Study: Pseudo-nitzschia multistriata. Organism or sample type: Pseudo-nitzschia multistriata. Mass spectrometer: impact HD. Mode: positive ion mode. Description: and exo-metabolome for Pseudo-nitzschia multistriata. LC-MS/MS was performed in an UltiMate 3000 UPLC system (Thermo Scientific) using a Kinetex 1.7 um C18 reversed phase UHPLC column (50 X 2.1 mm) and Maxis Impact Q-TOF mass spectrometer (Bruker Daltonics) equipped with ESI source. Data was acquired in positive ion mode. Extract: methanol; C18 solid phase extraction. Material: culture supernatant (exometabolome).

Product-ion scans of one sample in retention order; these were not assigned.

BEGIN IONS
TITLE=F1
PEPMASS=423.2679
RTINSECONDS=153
133.051 100
89.016 60
177.083 38
102.998 17
124.044 14
102.027 13
86.999 12
221.117 10
421.181 8
131.033 7
122.034 7
239.129 6
134.052 6
283.155 6
281.091 5
123.043 5
80.008 5
146.061 5
END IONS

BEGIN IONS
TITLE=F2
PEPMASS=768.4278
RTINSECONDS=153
102.998 100
133.050 48
177.082 24
117.017 23
147.034 22
235.094 21
89.015 18
314.072 18
457.151 18
191.066 15
243.068 13
86.999 13
163.065 12
207.094 11
151.043 9
417.153 9
131.036 9
221.117 8
END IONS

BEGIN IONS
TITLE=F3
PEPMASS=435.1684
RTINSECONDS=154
132.009 100
150.022 13
93.012 11
106.025 10
133.012 9
102.998 9
325.104 8
89.016 8
133.050 7
225.079 7
269.074 7
417.158 6
74.997 5
343.116 4
433.232 3
87.000 3
206.055 3
122.034 3
END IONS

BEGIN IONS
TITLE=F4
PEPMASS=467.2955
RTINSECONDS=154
133.051 100
89.016 66
177.084 42
102.998 17
221.115 17
124.047 16
123.041 13
87.000 12
102.026 11
155.068 8
134.054 8
72.980 7
239.125 7
243.068 7
175.067 6
144.043 6
283.155 6
110.033 5
END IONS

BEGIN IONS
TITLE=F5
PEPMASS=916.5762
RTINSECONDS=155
133.050 100
177.083 49
89.016 44
916.575 25
131.034 13
175.068 12
899.553 10
221.115 10
134.054 8
265.145 8
900.553 7
86.999 6
178.087 5
353.208 5
117.015 4
309.172 4
343.114 4
397.234 3
END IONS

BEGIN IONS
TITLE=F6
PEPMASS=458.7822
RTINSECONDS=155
133.050 100
102.998 78
89.015 49
457.151 39
177.084 38
102.026 15
86.999 15
131.035 14
147.033 13
72.981 12
123.042 12
457.229 10
117.017 10
281.087 9
124.046 9
456.245 9
122.035 8
221.113 7
END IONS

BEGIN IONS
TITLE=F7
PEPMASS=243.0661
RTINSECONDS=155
172.057 100
198.040 86
216.053 75
243.067 53
170.042 27
145.042 20
200.056 15
130.029 14
103.013 9
118.027 7
217.057 7
199.044 7
107.045 6
109.024 5
171.043 5
116.012 4
190.069 4
123.043 4
END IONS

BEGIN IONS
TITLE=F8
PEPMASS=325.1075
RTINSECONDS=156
128.017 100
174.029 41
193.071 36
107.009 20
279.099 19
99.998 11
91.010 8
146.029 7
86.982 7
325.108 7
129.019 7
136.040 6
114.983 5
233.143 5
130.012 5
151.055 5
112.990 4
86.052 3
END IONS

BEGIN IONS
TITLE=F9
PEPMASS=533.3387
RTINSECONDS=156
133.051 100
89.016 52
177.083 40
102.998 23
124.046 12
122.034 11
87.000 11
221.116 10
131.035 8
123.041 8
102.027 8
283.158 7
175.066 6
134.054 6
117.052 6
117.016 6
155.067 5
72.980 5
END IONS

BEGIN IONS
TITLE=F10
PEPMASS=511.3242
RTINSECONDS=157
133.051 100
89.016 54
177.083 44
124.050 42
123.043 33
281.090 33
102.998 32
509.232 28
122.032 27
87.000 25
509.271 24
117.017 23
314.072 22
253.091 21
221.114 21
325.109 19
326.113 19
509.323 18
END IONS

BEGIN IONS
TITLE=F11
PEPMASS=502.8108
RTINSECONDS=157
133.050 100
122.034 77
89.016 57
102.998 53
177.083 49
117.017 46
124.050 39
476.168 37
501.260 35
501.211 31
87.000 30
123.042 29
500.285 26
221.112 24
281.088 23
325.107 22
500.232 22
501.167 20
END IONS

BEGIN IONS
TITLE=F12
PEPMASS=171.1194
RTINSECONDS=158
71.996 100
155.026 26
83.040 21
171.120 19
91.011 19
111.004 17
138.982 16
128.013 16
123.042 11
130.035 11
89.028 11
68.002 9
154.053 8
169.048 7
108.989 6
143.055 6
79.009 6
105.033 6
END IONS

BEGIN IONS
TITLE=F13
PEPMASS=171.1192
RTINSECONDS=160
71.997 100
171.121 28
89.027 21
83.041 19
155.030 14
73.000 6
96.965 4
128.024 4
138.985 4
104.008 4
111.003 3
118.027 3
120.972 3
156.034 3
143.054 3
91.012 3
81.022 3
86.958 2
END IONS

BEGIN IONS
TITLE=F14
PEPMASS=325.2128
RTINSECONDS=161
91.011 100
233.142 84
86.052 31
128.017 16
234.147 14
84.036 14
325.215 11
133.066 9
145.067 7
193.071 7
92.014 6
83.005 6
107.046 6
175.083 6
151.043 6
189.100 6
149.062 5
159.086 5
END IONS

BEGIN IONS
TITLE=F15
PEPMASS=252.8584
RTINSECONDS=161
252.860 100
171.933 54
173.931 43
189.099 20
206.088 20
107.046 20
119.048 17
123.041 16
133.063 15
250.860 14
137.063 14
145.066 14
195.074 14
161.064 14
164.069 13
191.118 13
147.086 13
117.031 12
END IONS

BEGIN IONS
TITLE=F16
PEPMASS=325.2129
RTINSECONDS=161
91.011 100
233.143 90
86.052 41
84.036 16
234.146 12
325.213 9
92.015 6
148.079 4
128.017 4
112.036 3
87.056 3
119.048 2
160.083 2
205.104 2
85.040 2
161.065 2
145.065 2
148.044 2
END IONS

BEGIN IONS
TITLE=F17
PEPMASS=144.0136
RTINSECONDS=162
112.990 100
111.982 31
144.014 31
126.000 28
113.996 7
127.003 4
98.984 4
114.987 3
84.966 3
70.946 3
115.014 2
80.003 2
96.968 2
64.989 2
85.975 1
98.964 1
99.992 1
97.963 1
END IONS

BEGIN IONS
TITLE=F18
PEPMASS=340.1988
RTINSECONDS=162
243.055 100
340.199 37
197.045 34
266.119 26
160.029 21
228.065 20
132.030 18
135.046 18
236.107 17
225.043 16
271.053 14
244.058 14
227.059 12
104.031 12
284.132 11
173.103 10
180.036 10
97.022 10
END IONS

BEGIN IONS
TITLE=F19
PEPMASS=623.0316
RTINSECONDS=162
623.032 100
540.004 91
477.983 34
558.014 31
455.980 17
475.989 16
393.961 15
413.969 12
541.003 12
415.966 11
351.947 8
331.940 8
457.979 6
123.041 5
289.926 5
133.051 4
395.959 4
559.018 4
END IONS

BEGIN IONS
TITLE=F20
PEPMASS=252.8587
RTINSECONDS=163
252.859 100
171.934 68
173.932 62
250.861 35
225.845 11
144.919 11
146.917 10
172.935 4
93.002 4
223.846 4
227.844 3
174.935 3
111.006 2
91.993 2
170.927 2
147.082 2
123.043 1
145.068 1
END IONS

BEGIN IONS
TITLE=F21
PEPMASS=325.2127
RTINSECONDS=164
91.011 100
233.143 81
121.027 50
107.045 41
145.068 41
86.052 36
185.104 35
159.087 34
149.063 31
131.049 30
135.044 29
199.086 28
119.048 28
159.050 28
163.080 27
123.043 27
133.064 24
93.026 24
END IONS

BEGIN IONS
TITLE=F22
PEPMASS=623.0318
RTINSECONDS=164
623.033 100
540.004 82
477.985 32
558.015 27
475.989 17
278.172 16
455.981 16
393.961 15
413.969 11
541.007 11
331.941 10
415.965 10
351.949 7
457.978 6
123.042 5
133.051 5
289.927 5
395.957 4
END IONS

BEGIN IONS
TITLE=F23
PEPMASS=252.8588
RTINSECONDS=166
171.933 100
252.858 89
173.932 49
250.861 36
236.088 30
235.018 29
149.064 29
179.077 28
133.066 26
121.026 25
109.061 24
95.044 23
109.026 22
135.083 22
119.046 22
137.061 21
167.056 20
93.027 19
END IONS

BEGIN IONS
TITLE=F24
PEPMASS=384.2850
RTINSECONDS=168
351.203 100
161.064 75
149.064 71
133.028 69
219.150 63
135.045 59
133.065 58
163.079 56
147.046 53
171.088 48
143.051 48
227.121 47
119.048 46
121.064 46
153.059 46
117.052 45
175.082 45
159.084 44
END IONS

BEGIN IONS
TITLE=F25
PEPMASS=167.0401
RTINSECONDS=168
120.991 100
95.006 88
105.005 39
76.992 19
111.004 15
149.026 11
121.996 9
96.009 5
139.005 5
92.991 4
165.039 4
64.989 4
151.043 4
105.029 3
151.066 3
118.025 3
99.005 3
123.041 2
END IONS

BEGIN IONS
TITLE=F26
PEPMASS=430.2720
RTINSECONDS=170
395.234 100
161.065 59
245.133 44
187.084 39
133.029 29
396.237 26
289.164 25
185.068 23
219.115 22
227.120 21
377.222 20
89.016 20
311.170 18
201.101 17
159.049 15
133.052 12
147.047 11
135.045 11
END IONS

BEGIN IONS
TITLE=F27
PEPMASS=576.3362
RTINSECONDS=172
161.065 100
133.050 68
277.162 47
259.114 42
205.097 36
89.016 34
233.132 32
213.104 30
303.143 30
231.116 28
537.302 27
399.229 21
177.084 21
223.111 16
321.155 16
207.077 13
147.047 12
163.044 12
END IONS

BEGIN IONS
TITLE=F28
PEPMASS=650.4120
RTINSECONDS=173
245.133 100
133.050 90
161.065 83
289.163 76
129.055 65
89.016 47
615.376 42
177.083 31
133.029 27
187.085 20
307.176 19
271.150 19
246.136 18
333.192 18
205.097 16
616.378 15
290.167 14
227.121 14
END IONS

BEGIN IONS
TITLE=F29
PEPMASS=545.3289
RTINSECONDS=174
129.055 100
161.065 37
231.115 24
133.050 23
133.030 20
245.133 17
289.164 16
89.016 13
187.084 9
275.146 9
130.059 9
205.096 9
227.120 8
271.151 7
159.049 6
177.083 6
201.100 5
249.128 4
END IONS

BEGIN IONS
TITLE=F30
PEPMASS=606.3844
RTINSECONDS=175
129.055 100
289.163 22
161.065 22
133.050 20
133.029 16
245.133 15
89.016 11
177.083 10
571.346 9
130.059 9
205.097 9
271.152 7
227.120 5
333.194 5
177.063 5
159.049 4
290.166 4
185.069 4
END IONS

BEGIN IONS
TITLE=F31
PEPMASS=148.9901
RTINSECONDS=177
148.991 100
120.998 92
64.988 29
111.004 18
121.996 15
92.990 11
91.011 6
93.026 5
95.007 5
END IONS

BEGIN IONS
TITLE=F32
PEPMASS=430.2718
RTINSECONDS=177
161.065 100
245.133 84
143.073 78
395.233 63
289.163 63
227.120 62
189.064 52
121.027 46
200.212 45
187.085 39
97.059 29
307.177 28
212.097 25
290.165 21
165.061 21
89.016 20
271.150 20
246.136 19
END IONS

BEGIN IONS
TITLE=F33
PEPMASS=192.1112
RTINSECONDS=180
119.012 100
91.011 54
109.025 20
192.111 7
120.017 6
92.015 4
118.027 2
71.996 2
110.028 2
100.035 2
64.989 2
105.029 1
END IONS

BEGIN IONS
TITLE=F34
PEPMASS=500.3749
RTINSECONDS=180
121.027 100
175.082 61
133.050 53
165.061 49
231.152 45
89.016 41
161.065 39
133.029 32
275.181 32
111.077 31
147.048 27
359.194 27
177.082 21
209.093 18
201.102 16
129.092 15
399.228 15
205.098 14
END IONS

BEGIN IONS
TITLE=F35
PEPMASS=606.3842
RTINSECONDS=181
161.065 100
133.050 74
487.285 59
205.097 53
89.016 31
245.133 30
289.162 28
177.084 27
249.127 22
187.085 19
488.290 17
571.347 16
293.158 13
133.030 12
162.068 11
121.027 10
189.101 10
581.331 9
END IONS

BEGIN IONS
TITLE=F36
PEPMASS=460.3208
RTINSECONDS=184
175.083 100
369.217 70
161.065 55
133.029 53
133.051 52
355.200 49
219.114 49
89.016 34
147.047 25
121.027 21
370.220 19
135.045 16
205.097 15
176.086 13
149.063 13
263.145 11
201.102 10
177.084 10
END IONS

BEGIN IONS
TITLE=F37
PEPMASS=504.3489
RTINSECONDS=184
175.083 100
219.114 65
413.245 54
161.065 49
133.050 49
133.029 48
89.016 33
399.229 32
147.047 25
177.084 22
205.097 19
414.249 17
176.087 16
121.027 15
201.101 14
263.146 12
220.118 11
135.045 9
END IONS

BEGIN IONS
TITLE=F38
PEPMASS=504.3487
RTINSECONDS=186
175.083 100
133.029 68
219.115 63
161.065 54
133.050 52
413.246 40
89.016 36
121.027 30
147.047 29
399.228 28
177.084 21
205.097 18
201.102 16
176.087 15
263.145 13
220.117 13
187.085 13
159.051 12
END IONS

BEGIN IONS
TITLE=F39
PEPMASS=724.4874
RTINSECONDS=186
133.050 100
175.082 64
219.115 52
177.084 44
89.016 44
161.065 31
724.488 25
133.029 24
633.385 20
201.102 18
205.096 14
263.145 14
221.116 13
131.035 12
229.136 11
187.085 10
619.370 10
231.152 9
END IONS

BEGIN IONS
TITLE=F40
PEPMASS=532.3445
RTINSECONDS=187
147.047 100
233.132 78
191.080 71
277.162 61
133.050 49
89.016 34
177.063 32
175.083 24
234.135 15
177.081 15
161.065 15
148.051 15
133.030 13
173.066 13
275.183 12
149.063 12
221.094 12
259.149 12
END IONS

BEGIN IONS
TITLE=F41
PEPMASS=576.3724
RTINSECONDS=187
147.047 100
191.080 92
133.051 90
233.131 86
277.162 83
89.016 72
229.136 39
175.082 37
177.062 34
187.084 30
161.064 28
177.082 26
275.182 25
231.152 21
173.066 21
228.247 21
215.119 19
149.063 18
END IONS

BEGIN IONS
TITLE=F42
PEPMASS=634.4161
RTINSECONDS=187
229.136 100
133.050 86
273.167 69
255.154 43
187.084 41
177.083 39
89.016 39
127.075 28
634.417 25
317.196 24
291.179 20
230.140 20
173.067 19
161.065 19
361.226 18
213.104 16
274.171 14
599.379 14
END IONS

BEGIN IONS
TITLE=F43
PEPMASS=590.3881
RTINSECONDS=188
229.136 100
133.050 68
273.167 57
187.085 39
89.016 39
255.155 38
177.084 28
127.075 24
161.065 22
173.066 21
230.140 17
317.197 17
291.178 15
213.105 14
274.170 13
109.061 12
175.080 12
219.114 11
END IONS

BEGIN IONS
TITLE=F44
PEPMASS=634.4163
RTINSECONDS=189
133.051 100
229.136 51
291.179 45
177.083 44
89.015 43
273.166 40
187.085 28
161.065 27
205.097 24
247.147 23
255.153 22
173.067 22
634.416 22
175.082 20
242.263 20
235.110 18
127.076 17
617.391 17
END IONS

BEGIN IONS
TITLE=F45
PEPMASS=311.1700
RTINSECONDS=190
209.092 100
135.046 53
148.991 37
191.080 29
147.048 24
153.022 23
237.091 19
149.064 17
223.111 16
173.067 14
111.004 12
107.009 11
165.060 11
263.143 10
119.048 10
210.097 9
181.095 9
158.040 9
END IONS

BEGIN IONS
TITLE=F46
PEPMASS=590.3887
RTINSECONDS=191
291.179 100
133.050 87
205.097 56
235.111 49
247.149 49
191.080 47
89.016 46
161.065 37
177.083 31
173.067 30
573.363 25
217.098 21
292.183 20
163.081 16
273.166 14
335.209 12
199.086 11
590.389 10
END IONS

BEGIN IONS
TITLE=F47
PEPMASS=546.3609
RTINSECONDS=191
291.179 100
133.050 71
205.097 67
191.080 58
235.111 49
89.016 44
247.149 43
161.065 39
173.067 38
177.083 26
292.183 22
529.335 21
163.081 21
217.098 19
199.086 15
273.166 11
335.208 10
175.083 10
END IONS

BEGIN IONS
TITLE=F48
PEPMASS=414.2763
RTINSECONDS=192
119.048 100
191.080 34
135.045 26
107.045 16
291.180 14
161.065 14
235.112 14
173.067 11
120.051 11
149.063 10
147.048 9
145.068 9
133.028 8
163.081 8
121.027 8
311.171 7
165.059 7
199.086 7
END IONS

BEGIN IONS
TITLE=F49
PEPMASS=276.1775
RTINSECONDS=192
164.040 100
136.041 66
276.178 50
220.110 44
218.094 21
203.068 15
165.042 9
204.075 7
219.100 7
137.044 7
175.075 4
173.066 4
205.084 4
221.113 4
91.010 4
176.042 4
207.160 4
177.050 3
END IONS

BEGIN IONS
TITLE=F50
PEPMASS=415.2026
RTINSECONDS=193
119.047 100
135.045 18
107.045 10
120.051 7
91.011 4
133.030 4
117.031 3
173.066 2
191.080 2
161.066 2
175.082 2
413.278 2
111.004 2
136.047 2
105.029 2
159.087 1
145.067 1
108.050 1
END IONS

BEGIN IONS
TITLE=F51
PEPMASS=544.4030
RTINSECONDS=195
133.051 100
89.015 88
177.084 54
157.127 20
527.378 12
201.159 12
87.000 10
221.116 10
175.079 10
101.019 10
134.054 10
245.192 9
161.065 9
117.053 8
219.112 7
245.135 7
131.037 7
291.178 7
END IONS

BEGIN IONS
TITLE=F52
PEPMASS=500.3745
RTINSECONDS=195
89.016 100
133.050 92
177.084 49
157.127 17
175.083 15
163.081 14
161.066 14
71.038 13
205.097 12
173.066 10
251.142 10
483.352 10
245.190 9
109.063 9
134.055 9
217.098 9
149.062 9
233.132 8
END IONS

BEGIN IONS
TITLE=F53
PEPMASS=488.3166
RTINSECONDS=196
117.017 100
161.063 37
175.082 37
219.114 27
147.047 22
133.028 20
121.027 18
383.198 17
149.062 16
135.045 14
205.098 13
147.083 10
277.162 10
397.211 10
191.079 10
133.067 9
263.145 9
81.024 9
END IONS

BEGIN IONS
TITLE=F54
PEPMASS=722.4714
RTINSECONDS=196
133.050 100
175.083 65
275.182 53
231.152 48
177.083 45
89.016 44
722.473 30
161.065 29
87.000 24
133.030 22
111.078 19
257.171 17
229.136 17
219.114 17
201.102 17
335.208 14
205.098 14
705.446 12
END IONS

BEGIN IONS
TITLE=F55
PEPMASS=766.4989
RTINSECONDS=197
133.051 100
175.083 56
177.083 55
275.184 41
89.016 38
161.065 35
231.154 29
87.000 29
245.131 24
766.494 24
335.206 22
221.124 22
257.169 21
205.097 20
273.166 20
229.138 20
133.029 19
201.102 18
END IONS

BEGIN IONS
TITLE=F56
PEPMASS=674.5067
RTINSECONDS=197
117.053 100
175.083 63
133.050 61
175.103 52
275.183 41
231.152 33
89.015 32
233.154 29
161.065 29
133.030 26
87.000 24
177.082 22
245.133 19
335.208 17
219.114 14
201.101 14
257.170 13
205.097 13
END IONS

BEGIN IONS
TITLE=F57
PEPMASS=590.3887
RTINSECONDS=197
175.083 100
231.152 80
133.051 79
275.182 70
161.065 47
89.016 47
295.211 43
133.029 39
229.136 39
276.181 37
177.084 29
219.114 23
273.165 22
111.078 22
201.100 20
513.340 16
277.197 15
147.047 15
END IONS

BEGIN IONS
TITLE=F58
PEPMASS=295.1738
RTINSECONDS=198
133.066 100
147.084 76
209.092 44
119.048 40
193.096 37
161.065 30
175.083 27
121.063 21
163.081 20
135.082 20
179.077 19
145.068 18
84.983 17
107.045 17
177.099 16
105.028 16
189.100 14
151.079 14
END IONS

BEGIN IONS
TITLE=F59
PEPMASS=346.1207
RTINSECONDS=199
212.059 100
195.030 70
254.075 50
223.052 46
346.120 45
187.120 40
211.062 36
213.044 35
145.067 28
154.993 26
214.056 25
133.065 19
229.134 19
268.128 18
173.065 18
160.057 17
105.030 15
189.101 14
END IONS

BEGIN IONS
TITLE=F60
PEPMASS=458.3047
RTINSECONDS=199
161.065 100
175.082 77
133.065 67
135.045 61
121.030 59
191.080 56
137.062 53
89.017 49
121.064 48
131.051 45
147.084 45
133.029 42
119.048 41
145.066 41
151.043 41
147.046 40
137.096 40
95.045 40
END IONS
